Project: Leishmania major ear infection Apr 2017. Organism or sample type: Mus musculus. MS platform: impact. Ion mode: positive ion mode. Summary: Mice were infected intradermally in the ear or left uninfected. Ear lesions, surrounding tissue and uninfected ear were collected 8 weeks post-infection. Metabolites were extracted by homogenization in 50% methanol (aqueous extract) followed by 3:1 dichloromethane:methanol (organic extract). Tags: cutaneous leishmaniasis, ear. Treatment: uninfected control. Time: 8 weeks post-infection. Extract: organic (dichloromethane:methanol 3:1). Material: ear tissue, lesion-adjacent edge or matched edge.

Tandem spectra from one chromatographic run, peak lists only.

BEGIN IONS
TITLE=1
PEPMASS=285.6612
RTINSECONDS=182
86.104 74
104.114 100
112.996 18
125.006 37
131.008 20
136.936 59
154.947 50
172.956 68
180.963 19
184.078 75
190.968 83
198.974 21
216.981 31
228.981 21
END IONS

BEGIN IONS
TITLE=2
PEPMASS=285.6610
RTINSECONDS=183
86.105 52
104.114 100
112.999 23
125.005 34
131.008 28
136.936 39
149.017 21
154.947 56
172.957 52
184.078 71
190.967 62
198.971 22
216.983 33
268.268 17
END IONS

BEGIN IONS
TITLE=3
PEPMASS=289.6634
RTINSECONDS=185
86.104 84
104.114 100
125.006 70
136.937 60
149.018 28
154.946 76
172.959 52
180.962 24
184.080 85
188.927 25
190.967 55
198.968 40
216.982 25
249.187 38
END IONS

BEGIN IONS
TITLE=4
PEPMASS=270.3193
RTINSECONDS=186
79.063 2
81.078 2
85.108 4
98.986 3
118.926 9
133.065 2
136.937 32
154.948 25
172.957 17
174.990 3
190.968 15
199.961 2
208.978 4
270.320 100
END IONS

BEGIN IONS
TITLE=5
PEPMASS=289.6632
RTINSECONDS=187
79.060 26
86.104 100
98.990 35
104.114 58
118.927 35
125.007 27
136.936 43
154.947 81
172.958 35
180.961 43
184.078 47
190.967 95
198.972 31
210.971 45
END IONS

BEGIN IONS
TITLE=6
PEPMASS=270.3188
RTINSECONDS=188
81.075 5
85.113 7
86.103 4
104.112 7
105.073 6
118.925 15
136.937 58
154.947 35
172.957 51
190.967 45
208.974 5
210.971 5
228.975 4
270.319 100
END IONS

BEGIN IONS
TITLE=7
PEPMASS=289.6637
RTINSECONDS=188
86.104 61
91.060 24
104.113 63
112.997 36
118.926 37
125.003 28
136.938 51
139.036 28
154.945 48
157.005 26
172.958 85
184.077 100
190.929 26
190.968 62
END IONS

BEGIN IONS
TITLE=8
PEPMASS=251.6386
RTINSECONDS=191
107.094 12
118.925 13
129.997 14
134.066 12
136.937 100
142.051 13
151.959 14
154.947 79
156.999 11
172.959 37
190.966 72
210.970 13
216.984 14
228.133 12
END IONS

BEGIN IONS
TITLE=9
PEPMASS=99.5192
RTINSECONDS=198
74.943 16
76.940 20
79.009 24
88.015 68
90.954 11
92.955 10
97.018 100
98.014 26
END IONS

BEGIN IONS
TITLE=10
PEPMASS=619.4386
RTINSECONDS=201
86.105 12
89.067 3
98.988 4
123.087 2
125.005 9
133.092 2
134.100 2
152.139 2
184.078 33
185.082 4
197.994 2
322.272 3
387.219 2
619.441 100
END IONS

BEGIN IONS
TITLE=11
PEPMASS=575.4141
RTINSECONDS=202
86.105 7
95.091 2
98.990 4
104.117 4
143.012 3
184.078 10
190.965 2
215.094 2
235.151 2
242.287 2
393.207 2
507.363 2
515.313 2
575.412 100
END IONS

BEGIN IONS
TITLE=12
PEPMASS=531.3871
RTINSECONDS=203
83.093 4
86.103 9
104.113 7
133.113 4
149.099 4
157.106 4
170.866 5
172.957 4
184.075 6
190.966 6
195.008 5
198.975 4
349.188 4
531.385 100
END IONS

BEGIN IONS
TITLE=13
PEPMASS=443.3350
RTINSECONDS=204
86.103 10
93.070 2
140.987 4
149.015 2
154.945 2
173.927 2
175.022 2
180.970 2
189.006 2
340.085 2
366.836 2
397.396 2
399.249 2
443.336 100
END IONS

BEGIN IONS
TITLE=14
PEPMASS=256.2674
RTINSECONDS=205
81.077 5
83.094 7
88.083 24
95.092 11
102.096 11
107.092 5
111.078 6
126.052 8
155.047 5
158.159 5
172.160 7
190.986 6
252.944 9
256.265 100
END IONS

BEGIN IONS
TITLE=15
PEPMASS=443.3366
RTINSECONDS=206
79.063 8
86.103 7
91.062 6
96.063 6
125.006 11
125.141 6
139.010 6
154.945 7
175.020 54
176.024 6
231.082 31
261.141 6
287.143 8
443.341 100
END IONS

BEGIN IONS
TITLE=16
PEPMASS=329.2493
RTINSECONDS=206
79.061 47
81.077 47
91.062 100
93.077 48
95.093 25
103.059 25
105.075 61
107.091 36
109.070 22
117.075 33
119.092 40
133.104 31
145.106 46
205.129 25
END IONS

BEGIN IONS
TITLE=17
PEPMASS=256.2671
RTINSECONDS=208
77.046 12
93.072 12
98.982 9
102.098 11
105.071 10
130.128 14
132.959 10
133.976 9
146.069 12
158.993 14
176.006 12
210.022 10
238.876 10
256.264 100
END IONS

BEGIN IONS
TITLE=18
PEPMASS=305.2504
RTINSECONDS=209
79.062 100
81.076 49
91.062 84
93.078 85
105.052 63
105.072 25
107.095 35
117.078 40
119.091 34
121.110 32
129.073 35
147.121 28
157.107 27
305.248 25
END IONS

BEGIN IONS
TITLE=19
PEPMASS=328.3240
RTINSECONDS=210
87.053 17
88.082 13
96.096 25
97.108 13
99.055 14
105.076 17
154.948 18
169.198 13
171.114 27
173.141 14
310.313 23
311.295 51
326.397 14
328.322 100
END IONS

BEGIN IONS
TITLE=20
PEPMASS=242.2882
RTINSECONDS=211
79.064 13
85.106 14
95.092 15
110.962 8
116.013 37
148.989 13
157.017 15
158.065 11
167.009 11
172.017 10
172.955 11
192.039 10
211.929 10
242.287 100
END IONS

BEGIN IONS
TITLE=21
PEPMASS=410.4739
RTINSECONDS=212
86.104 11
91.060 16
119.089 9
131.005 18
180.962 15
184.077 17
185.085 22
212.021 9
216.985 11
264.272 23
281.053 10
331.222 14
339.224 22
410.475 100
END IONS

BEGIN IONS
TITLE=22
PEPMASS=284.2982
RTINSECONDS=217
79.062 9
81.095 9
83.093 10
84.085 9
88.086 12
113.081 9
118.923 10
144.144 10
154.947 12
172.957 22
198.974 11
228.893 22
238.261 14
284.297 100
END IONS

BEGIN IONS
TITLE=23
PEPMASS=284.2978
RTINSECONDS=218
83.093 20
84.089 9
88.047 9
88.083 28
89.080 8
103.100 13
115.972 13
131.130 8
150.950 8
154.951 10
172.952 17
229.230 9
247.243 12
284.298 100
END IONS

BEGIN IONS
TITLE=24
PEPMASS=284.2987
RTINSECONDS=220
81.077 7
88.082 12
91.065 6
95.091 11
102.955 9
108.092 6
117.077 7
117.985 7
136.940 7
154.932 8
156.879 6
172.955 8
221.877 6
284.297 100
END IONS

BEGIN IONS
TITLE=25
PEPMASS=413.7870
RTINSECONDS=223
86.103 100
104.115 25
118.927 33
136.936 33
147.007 24
154.948 43
172.955 40
184.080 20
190.967 29
198.976 27
216.986 32
339.223 42
357.235 33
359.246 28
END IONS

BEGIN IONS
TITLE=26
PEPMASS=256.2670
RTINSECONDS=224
81.077 10
83.094 12
84.088 20
84.970 9
85.111 7
95.086 6
136.937 8
176.938 7
202.017 7
204.984 7
233.938 7
234.945 10
246.049 7
256.266 100
END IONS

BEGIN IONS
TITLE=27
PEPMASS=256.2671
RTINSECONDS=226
75.055 8
82.070 5
84.086 19
84.967 5
85.094 6
102.980 5
108.090 5
111.124 6
121.108 10
226.905 5
228.984 6
235.897 5
252.948 5
256.267 100
END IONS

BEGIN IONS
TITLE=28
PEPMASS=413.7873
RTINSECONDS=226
86.104 100
95.093 18
98.990 23
128.994 21
136.941 27
154.947 20
172.958 19
190.966 36
216.983 67
337.207 39
339.224 81
340.229 24
357.234 28
359.250 20
END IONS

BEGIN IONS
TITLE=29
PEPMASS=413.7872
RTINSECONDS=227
86.104 71
104.113 34
125.005 49
136.934 43
154.947 39
172.956 40
184.076 30
190.970 22
319.192 24
331.216 20
337.211 67
339.221 100
341.240 32
357.237 26
END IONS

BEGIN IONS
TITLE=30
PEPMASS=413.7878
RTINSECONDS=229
86.104 100
87.107 22
98.993 54
104.114 44
136.938 26
154.945 22
163.021 44
172.956 35
184.075 31
337.205 43
339.223 74
340.229 25
341.234 22
357.230 59
END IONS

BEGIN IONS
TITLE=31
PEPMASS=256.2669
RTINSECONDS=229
77.046 11
82.058 9
84.098 10
92.956 17
98.106 18
101.991 8
138.141 9
154.942 14
174.904 10
197.072 14
201.929 11
203.886 9
208.967 15
256.267 100
END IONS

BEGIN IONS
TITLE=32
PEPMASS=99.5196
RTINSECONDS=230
74.944 8
79.007 32
79.025 13
79.920 9
88.012 33
88.033 27
92.950 5
97.018 100
97.036 15
98.016 27
END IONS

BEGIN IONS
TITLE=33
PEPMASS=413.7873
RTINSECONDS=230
86.104 71
98.991 50
104.113 45
136.937 31
147.005 32
163.022 65
172.962 34
180.957 29
190.971 28
216.984 35
337.204 38
339.222 100
341.245 27
357.233 30
END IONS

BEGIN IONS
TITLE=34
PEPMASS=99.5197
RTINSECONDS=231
74.944 24
77.022 12
78.066 5
88.014 87
88.036 16
89.010 23
92.953 13
97.017 100
97.038 9
97.106 15
98.013 40
END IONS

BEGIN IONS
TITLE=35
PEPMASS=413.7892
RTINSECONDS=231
82.073 19
83.093 18
86.103 52
98.991 16
104.114 15
125.005 16
136.939 15
149.024 15
163.022 18
172.958 24
190.965 41
216.982 23
337.206 35
339.222 100
END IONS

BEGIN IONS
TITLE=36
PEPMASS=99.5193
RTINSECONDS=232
74.947 10
88.011 15
88.031 9
88.118 8
89.008 17
92.954 17
93.005 8
96.948 4
97.017 100
97.038 8
98.011 9
END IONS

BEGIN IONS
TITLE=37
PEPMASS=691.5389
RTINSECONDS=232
86.104 27
98.993 3
104.113 3
125.006 17
184.078 100
185.085 6
END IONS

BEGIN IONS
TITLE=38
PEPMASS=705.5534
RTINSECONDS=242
86.103 28
98.991 3
104.114 4
125.005 22
184.078 100
185.083 6
705.547 3
END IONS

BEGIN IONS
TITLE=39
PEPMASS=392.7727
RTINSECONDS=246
82.073 15
86.105 59
136.939 27
154.946 26
172.957 53
180.962 40
184.073 15
190.968 56
198.972 28
216.981 100
228.987 14
250.255 31
258.045 15
372.256 17
END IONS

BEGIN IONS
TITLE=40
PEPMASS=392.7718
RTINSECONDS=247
86.103 90
136.937 74
154.946 37
158.039 33
162.951 47
172.958 72
180.962 100
184.077 39
190.968 90
198.970 96
216.984 48
245.143 54
250.257 86
372.263 32
END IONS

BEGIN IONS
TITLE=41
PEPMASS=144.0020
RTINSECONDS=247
84.967 42
85.083 10
85.970 13
90.998 13
93.961 13
98.107 15
102.969 11
116.977 35
117.967 16
118.973 12
119.964 11
120.988 10
121.971 100
128.973 11
END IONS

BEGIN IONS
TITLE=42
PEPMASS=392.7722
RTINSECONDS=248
79.061 22
81.077 31
96.089 20
136.938 57
145.975 19
154.947 100
172.961 56
180.966 85
190.967 75
198.973 67
216.979 52
250.259 42
251.265 25
258.040 23
END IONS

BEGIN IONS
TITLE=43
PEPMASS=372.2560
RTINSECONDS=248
79.063 26
86.104 24
97.110 25
118.925 39
139.040 33
172.957 32
180.960 45
184.082 69
185.080 25
190.965 25
198.973 58
216.982 100
250.255 45
352.347 28
END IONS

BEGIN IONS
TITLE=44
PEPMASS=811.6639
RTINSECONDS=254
86.104 30
104.114 2
125.006 17
184.078 100
185.079 4
END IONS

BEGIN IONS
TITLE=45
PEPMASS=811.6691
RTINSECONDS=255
86.104 19
125.006 15
184.078 100
185.081 5
END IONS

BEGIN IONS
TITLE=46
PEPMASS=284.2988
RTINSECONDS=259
76.928 9
84.085 16
95.091 9
118.975 11
121.113 18
129.045 12
186.049 9
208.887 9
226.928 11
230.160 11
239.939 18
249.005 9
250.936 11
284.298 100
END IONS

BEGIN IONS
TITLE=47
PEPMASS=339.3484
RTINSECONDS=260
81.077 79
83.059 33
83.093 33
93.076 34
95.093 100
97.071 49
97.105 27
100.085 34
121.108 57
125.100 37
135.126 22
163.153 64
213.201 23
339.348 31
END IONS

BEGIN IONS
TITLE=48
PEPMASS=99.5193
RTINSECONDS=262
74.944 15
79.006 9
79.030 18
84.005 15
87.015 24
88.013 83
88.030 20
89.010 11
93.949 11
97.017 100
98.017 31
END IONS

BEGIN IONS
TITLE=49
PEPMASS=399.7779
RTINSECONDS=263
79.061 41
86.104 52
88.046 29
136.936 55
154.946 45
180.963 58
184.079 91
190.969 42
198.971 32
216.984 100
252.151 30
264.270 59
331.216 31
379.760 35
END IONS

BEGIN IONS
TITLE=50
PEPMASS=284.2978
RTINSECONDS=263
79.061 4
81.078 11
83.082 8
84.088 13
96.090 5
205.198 5
212.882 7
220.870 6
232.882 8
253.296 10
259.964 7
266.302 10
269.932 6
284.297 100
END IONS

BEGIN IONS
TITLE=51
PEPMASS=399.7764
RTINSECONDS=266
86.102 68
125.007 57
139.038 46
162.955 45
163.020 49
180.960 67
184.076 74
190.971 71
198.969 45
216.980 100
313.206 41
331.218 44
339.224 40
379.261 63
END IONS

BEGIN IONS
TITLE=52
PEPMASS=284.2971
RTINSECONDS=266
84.087 16
84.964 5
116.978 6
118.932 6
134.995 5
160.998 6
177.899 6
184.093 7
201.206 7
215.896 6
228.895 9
260.908 6
282.282 7
284.297 100
END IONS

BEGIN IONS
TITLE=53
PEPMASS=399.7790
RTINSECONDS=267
82.073 38
86.104 86
98.992 39
125.004 62
154.946 46
158.042 41
172.957 60
180.959 56
184.077 43
190.967 95
216.984 100
261.156 58
264.271 65
313.203 40
END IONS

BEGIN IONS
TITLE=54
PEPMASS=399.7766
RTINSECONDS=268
86.105 72
87.107 43
98.989 42
136.935 100
154.948 63
158.039 57
162.952 51
184.079 64
190.967 43
198.972 41
258.044 36
264.267 43
339.225 33
379.264 32
END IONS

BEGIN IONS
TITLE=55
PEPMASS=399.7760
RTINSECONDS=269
86.105 100
88.049 22
125.007 29
136.935 45
154.948 35
162.953 44
172.953 33
180.963 28
184.074 33
190.968 52
198.966 24
216.982 24
264.272 58
379.265 24
END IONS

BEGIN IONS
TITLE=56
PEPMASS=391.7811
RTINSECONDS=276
95.093 20
125.003 23
136.939 36
154.945 25
162.952 36
172.959 87
180.963 100
190.968 49
198.971 61
216.981 70
253.143 21
264.272 21
362.270 37
371.269 32
END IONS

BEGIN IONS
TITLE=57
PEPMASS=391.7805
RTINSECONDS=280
79.062 30
86.104 51
91.060 24
136.938 89
154.949 44
162.953 64
172.958 55
180.962 100
190.969 36
198.975 44
216.981 80
264.272 33
265.284 24
362.268 24
END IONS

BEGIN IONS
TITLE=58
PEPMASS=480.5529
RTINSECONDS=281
79.062 8
81.077 9
85.109 7
86.104 8
97.111 7
154.948 7
195.051 7
208.945 6
228.270 6
229.959 6
281.156 6
311.245 5
477.088 5
480.555 100
END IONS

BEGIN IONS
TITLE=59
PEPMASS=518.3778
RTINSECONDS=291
104.115 11
116.991 9
145.103 10
172.953 10
173.042 17
249.071 90
305.134 63
306.142 14
361.193 100
362.195 14
417.259 23
419.263 8
473.320 32
518.375 12
END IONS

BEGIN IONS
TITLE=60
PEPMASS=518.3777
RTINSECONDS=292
81.078 10
95.094 9
173.040 20
184.069 11
249.071 63
250.076 21
305.132 78
337.224 9
339.286 10
361.195 100
362.195 33
417.263 30
473.323 25
474.327 10
END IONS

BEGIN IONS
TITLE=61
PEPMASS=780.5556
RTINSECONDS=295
86.104 25
87.106 3
104.115 2
125.006 15
146.987 3
184.078 100
185.082 5
END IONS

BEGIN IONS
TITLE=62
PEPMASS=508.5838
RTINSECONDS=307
85.110 9
95.092 2
167.016 2
169.201 2
184.075 4
256.304 3
284.340 6
285.341 2
324.989 3
337.207 2
364.288 3
387.908 3
506.566 3
508.582 100
END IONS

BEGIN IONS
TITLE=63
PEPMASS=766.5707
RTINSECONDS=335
81.077 3
83.093 3
86.104 26
87.107 3
91.061 4
95.092 3
98.992 2
104.115 3
125.006 19
135.122 2
184.079 100
185.080 7
186.081 3
625.522 3
END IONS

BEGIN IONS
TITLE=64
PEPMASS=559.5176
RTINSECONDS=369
77.070 4
172.124 9
263.113 5
266.250 6
280.904 6
312.313 8
338.278 4
356.310 7
376.170 6
430.841 4
457.294 6
502.514 5
538.526 5
559.520 100
END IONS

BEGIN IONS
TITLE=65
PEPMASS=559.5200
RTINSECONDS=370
87.048 4
95.095 10
109.072 4
132.087 10
157.021 4
200.998 8
269.252 8
353.224 6
417.296 7
488.302 4
516.314 5
517.329 5
559.515 100
END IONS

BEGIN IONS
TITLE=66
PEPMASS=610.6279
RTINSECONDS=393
87.053 6
281.297 23
282.283 100
282.321 4
283.287 22
299.312 7
300.311 4
308.324 3
309.329 12
310.314 93
311.314 17
312.317 5
565.567 6
566.587 3
END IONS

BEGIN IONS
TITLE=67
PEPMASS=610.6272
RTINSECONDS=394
81.077 5
87.050 4
281.297 15
282.282 100
283.287 22
299.312 19
300.316 4
309.327 16
310.315 66
311.318 21
327.341 17
328.341 8
565.569 15
566.568 5
END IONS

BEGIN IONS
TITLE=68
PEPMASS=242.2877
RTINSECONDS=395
77.015 11
85.109 14
100.119 6
129.055 14
130.056 9
133.033 8
144.087 8
149.095 5
155.053 7
172.113 10
174.943 7
242.287 100
END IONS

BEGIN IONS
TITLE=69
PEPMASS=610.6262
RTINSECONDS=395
83.092 2
87.051 3
281.297 10
282.283 100
283.287 15
299.308 8
300.315 3
309.330 13
310.313 99
311.318 16
312.322 2
327.341 12
565.565 9
566.570 3
END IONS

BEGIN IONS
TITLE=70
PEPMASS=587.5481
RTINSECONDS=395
84.096 6
87.050 4
142.946 5
162.951 5
271.156 4
282.280 17
283.289 30
284.267 5
284.287 4
300.292 4
311.311 4
539.543 5
558.318 6
587.549 100
END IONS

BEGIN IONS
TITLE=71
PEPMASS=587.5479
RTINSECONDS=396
87.055 7
105.052 6
105.074 6
198.965 7
223.921 5
265.276 6
282.283 21
283.282 16
284.287 12
300.326 7
364.350 6
517.071 6
539.486 6
587.550 100
END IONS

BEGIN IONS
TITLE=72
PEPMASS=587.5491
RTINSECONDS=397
81.077 7
90.986 4
95.093 6
107.091 5
121.110 5
124.080 7
125.100 5
282.285 9
283.297 18
283.769 7
284.286 4
347.134 7
585.549 7
587.551 100
END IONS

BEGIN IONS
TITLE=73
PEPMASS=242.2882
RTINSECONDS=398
126.131 5
129.052 13
208.137 5
225.160 8
228.111 5
242.287 100
END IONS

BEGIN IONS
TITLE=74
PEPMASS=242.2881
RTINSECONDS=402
85.111 6
105.052 12
111.037 15
114.027 15
147.047 9
161.087 9
174.901 6
178.096 11
198.067 10
207.117 7
242.288 100
END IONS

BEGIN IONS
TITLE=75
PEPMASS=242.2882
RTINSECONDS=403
75.034 9
185.095 14
223.161 11
242.287 100
END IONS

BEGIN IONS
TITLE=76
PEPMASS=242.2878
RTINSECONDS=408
85.108 10
89.066 14
97.023 19
102.023 16
111.042 12
113.022 14
125.087 11
129.056 37
145.044 11
147.043 8
170.079 11
199.114 11
224.171 8
242.288 100
END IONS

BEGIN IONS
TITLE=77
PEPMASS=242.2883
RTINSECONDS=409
113.022 14
129.059 19
134.048 9
154.070 14
221.115 9
225.118 4
242.287 100
END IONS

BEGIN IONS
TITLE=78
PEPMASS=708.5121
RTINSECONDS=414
91.062 13
251.051 24
327.079 75
383.142 65
384.147 12
439.207 66
440.207 14
495.266 100
496.271 31
551.334 40
552.335 19
607.394 40
608.392 23
663.452 26
END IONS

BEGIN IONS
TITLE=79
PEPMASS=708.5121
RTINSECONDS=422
147.123 14
251.051 19
327.080 69
383.143 63
384.143 17
439.205 87
440.207 19
495.267 100
496.270 36
551.328 42
552.330 17
607.389 42
608.395 18
663.456 25
END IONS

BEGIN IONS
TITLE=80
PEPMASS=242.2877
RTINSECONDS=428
85.105 10
108.079 10
118.036 9
145.047 15
199.088 10
227.128 9
228.852 11
242.289 100
END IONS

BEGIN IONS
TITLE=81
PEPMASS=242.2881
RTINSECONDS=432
84.090 9
98.104 8
100.034 15
113.023 6
123.125 7
134.077 11
151.072 9
153.189 5
157.067 10
161.081 9
186.109 14
197.103 13
198.082 13
242.290 100
END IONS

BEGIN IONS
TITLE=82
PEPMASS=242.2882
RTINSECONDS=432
129.052 37
130.051 8
131.051 8
162.073 8
201.113 5
223.166 10
242.290 100
END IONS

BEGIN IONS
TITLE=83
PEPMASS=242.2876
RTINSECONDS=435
113.021 33
129.051 13
131.076 5
134.075 10
145.049 12
207.142 8
210.932 12
223.165 7
242.286 100
END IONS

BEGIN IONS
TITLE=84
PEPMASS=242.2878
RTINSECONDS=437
85.108 7
109.083 13
111.044 25
129.055 17
130.055 9
130.071 8
133.031 10
145.049 22
161.123 13
182.084 10
186.099 10
187.099 9
212.209 8
242.286 100
END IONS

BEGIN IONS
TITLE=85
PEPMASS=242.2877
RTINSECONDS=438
79.064 9
119.066 8
129.056 20
145.053 7
147.042 7
155.040 5
209.096 7
242.289 100
END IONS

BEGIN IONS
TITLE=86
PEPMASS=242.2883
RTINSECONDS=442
93.044 13
107.978 17
113.022 22
129.053 19
131.032 17
145.048 7
146.047 12
162.074 8
173.115 7
183.056 9
185.087 8
225.152 10
227.135 7
242.287 100
END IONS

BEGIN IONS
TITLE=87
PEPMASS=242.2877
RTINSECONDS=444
85.108 8
107.068 10
111.043 10
129.055 33
130.878 7
145.045 11
184.132 15
242.289 100
END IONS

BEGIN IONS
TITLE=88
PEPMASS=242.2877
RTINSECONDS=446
113.023 10
121.102 8
129.051 22
130.053 6
130.143 4
144.087 6
145.047 5
160.098 10
161.087 9
187.105 6
189.133 7
202.142 8
211.114 5
242.287 100
END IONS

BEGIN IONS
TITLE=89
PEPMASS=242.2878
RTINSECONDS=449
77.003 9
85.110 6
113.022 7
128.038 5
129.054 32
131.034 7
131.049 8
147.048 9
161.065 10
223.166 7
242.289 100
END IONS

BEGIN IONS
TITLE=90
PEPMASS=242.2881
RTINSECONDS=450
83.095 8
100.029 8
111.041 6
114.027 5
129.057 30
131.032 6
137.069 7
223.162 12
242.288 100
END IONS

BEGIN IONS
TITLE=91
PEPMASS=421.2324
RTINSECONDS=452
83.019 8
97.071 8
111.014 10
146.988 14
159.085 9
159.970 10
195.124 8
207.039 12
221.059 19
235.105 9
240.925 8
321.148 15
419.213 12
421.230 100
END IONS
